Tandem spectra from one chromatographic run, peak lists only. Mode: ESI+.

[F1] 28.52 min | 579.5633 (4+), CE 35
1999.8992=9%  1993.5724=12%  1991.7966=17%
1989.9982=8%  1985.4772=8%  1982.6710=7%
1979.5911=17%  1978.1151=6%  1956.8434=12%
1947.1051=6%  1899.9592=6%  1886.2179=22%
728.8070=100%  722.7860=69%  718.6889=18%
716.7969=12%  712.7748=8%  710.8732=10%
691.6776=8%  691.0546=37%  685.0043=23%
651.9582=9%  571.0406=5%  566.3253=13%
542.4144=18%  525.8181=6%  518.5667=6%
514.1284=7%

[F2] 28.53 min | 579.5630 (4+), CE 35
1999.4120=9%  1994.8656=11%  1988.8605=9%
1987.0763=8%  1976.5524=7%  1972.9318=9%
1961.5344=16%  1957.2870=17%  1931.6820=23%
1910.7932=9%  1909.9133=41%  1896.3098=10%
728.7139=100%  722.7003=70%  718.7076=27%
716.6313=21%  690.9570=53%  684.9655=37%
679.0528=7%  656.8777=13%  652.0086=8%
566.4047=10%  546.5817=14%  542.1859=9%
539.2126=8%  537.7206=9%  518.3991=12%
513.9636=14%

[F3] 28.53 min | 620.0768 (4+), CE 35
1992.4767=11%  1990.1207=18%  1988.2058=18%
1986.8055=29%  1978.4594=65%  1977.8370=17%
1971.5719=41%  1968.0734=26%  1967.3307=51%
1963.9860=15%  782.8080=83%  776.8394=100%
772.8673=27%  771.3128=15%  770.6736=45%
766.7446=12%  764.9496=23%  745.0872=55%
739.1368=48%  733.1668=34%  721.1026=15%
710.7975=13%  606.9125=41%  587.3438=17%
582.5988=13%  578.4469=20%  559.2098=22%
554.5333=19%

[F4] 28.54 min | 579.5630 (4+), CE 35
1996.9642=8%  1996.0848=9%  1989.7953=6%
1982.7473=11%  1978.7722=6%  1965.5422=8%
1945.6180=16%  1942.8544=14%  728.8588=100%
722.8403=82%  718.8952=32%  716.8561=19%
712.8851=5%  710.8371=8%  691.2473=57%
690.6060=7%  685.7457=8%  685.0163=33%
678.8760=9%  657.7452=4%  656.5689=5%
652.0496=4%  566.3312=6%  546.9373=12%
542.4192=15%  539.4516=7%  525.7957=7%
518.4332=14%

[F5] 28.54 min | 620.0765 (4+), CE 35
1998.9457=19%  1974.9304=11%  1972.6820=14%
1970.2299=17%  1962.3567=19%  1956.8812=30%
1929.3063=35%  1927.2911=19%  1926.0431=25%
1900.5673=13%  1834.8256=18%  782.7248=79%
776.6852=100%  770.7451=34%  766.7728=11%
764.7261=14%  745.0430=32%  738.9844=47%
733.0264=18%  728.7863=10%  712.1993=11%
710.7573=16%  606.8472=34%  602.4209=15%
587.2230=14%  578.2485=11%  558.8450=21%
554.2551=10%

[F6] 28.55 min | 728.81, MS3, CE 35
717.3685=12%  716.7353=100%  710.8027=34%
708.2546=4%  704.6316=10%  698.6122=2%
691.1595=4%  689.6179=4%  688.5202=4%
680.8639=4%  679.5287=3%  675.3135=2%
674.6362=11%  671.6769=7%  668.9084=20%
666.9283=3%  662.6935=11%  656.7672=87%
650.6392=4%  646.7097=32%  635.0139=4%
632.1406=4%  625.2882=4%  624.5182=11%
620.7119=26%  226.1539=3%

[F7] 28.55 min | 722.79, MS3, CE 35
710.6549=41%  704.9234=27%  702.5163=6%
701.7977=7%  700.9489=8%  699.1345=10%
697.2205=4%  694.9272=4%  693.2114=2%
688.1330=4%  684.4798=4%  682.2401=2%
678.7205=9%  671.0610=4%  663.3291=8%
662.4938=12%  659.7211=3%  656.7677=100%
650.4873=9%  647.3578=9%  646.7357=19%
637.7674=3%  637.1614=3%  620.8835=12%
618.8849=4%  612.1492=3%  609.2287=8%
601.2189=3%

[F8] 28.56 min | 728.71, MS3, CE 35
726.0103=3%  716.7066=100%  713.1528=3%
710.7715=33%  708.4281=3%  704.6590=11%
701.7253=2%  700.7412=18%  698.7635=8%
695.6727=2%  692.4955=2%  689.3728=2%
688.5591=6%  682.8680=3%  679.1406=3%
674.6711=14%  671.1777=9%  668.7388=11%
662.4857=15%  657.4046=8%  656.6843=52%
650.8779=5%  646.5734=31%  638.4227=3%
624.5687=2%  623.3788=4%  620.6308=16%

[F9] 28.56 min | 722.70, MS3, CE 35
713.1796=5%  710.8752=59%  707.2218=4%
704.6215=21%  700.8220=15%  692.6002=5%
686.4562=2%  684.8892=4%  682.6839=13%
675.8008=4%  671.0010=23%  668.6821=11%
662.7082=2%  656.6823=100%  650.7366=20%
646.7751=42%  641.3209=2%  635.4699=4%
623.2872=4%  620.6006=28%  616.9899=3%
615.0057=3%  604.8527=4%  594.1374=3%
574.8364=2%  507.6234=2%  305.8777=4%

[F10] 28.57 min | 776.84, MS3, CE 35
765.1314=65%  764.4999=30%  759.3443=18%
758.6611=100%  755.1505=6%  754.5324=5%
752.9047=60%  748.6473=5%  739.6583=13%
736.7499=7%  729.1224=5%  723.4455=5%
722.8010=45%  711.2465=8%  710.5997=7%
705.0054=38%  701.1611=6%  700.5386=21%
698.8102=48%  695.0193=15%  692.5180=15%
683.1937=5%  678.4516=8%  674.5395=6%
668.6102=5%  662.4549=4%  656.9288=10%
641.9124=4%

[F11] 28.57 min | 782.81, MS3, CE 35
770.7207=67%  765.2892=17%  764.6392=100%
758.9097=19%  753.3412=10%  752.4913=11%
748.4406=8%  741.2440=17%  728.9617=10%
722.9692=13%  711.2756=12%  710.5703=59%
705.0766=3%  700.5693=6%  692.9205=10%
689.0722=27%  674.9932=8%  672.6927=5%
646.9318=12%

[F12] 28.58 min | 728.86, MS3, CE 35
717.3591=27%  716.5751=100%  711.0378=28%
710.3960=16%  704.6756=14%  701.4029=4%
700.6973=6%  697.3652=3%  694.7078=7%
690.6975=4%  678.4454=5%  674.7405=7%
671.9365=5%  671.2065=7%  662.6789=11%
657.4318=13%  656.6806=55%  650.8743=6%
647.4092=10%  646.6823=20%  645.1901=8%
642.9874=5%  641.9316=5%  640.5492=3%
634.9074=6%  628.9142=7%  624.8135=9%
620.8951=43%

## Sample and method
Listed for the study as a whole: food metagenome, blank sample
Instrument: LTQ-FT (Thermo Fisher Scientific)
Run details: organism: food metagenome; food: Lactic acid bacteria beverages
Dataset: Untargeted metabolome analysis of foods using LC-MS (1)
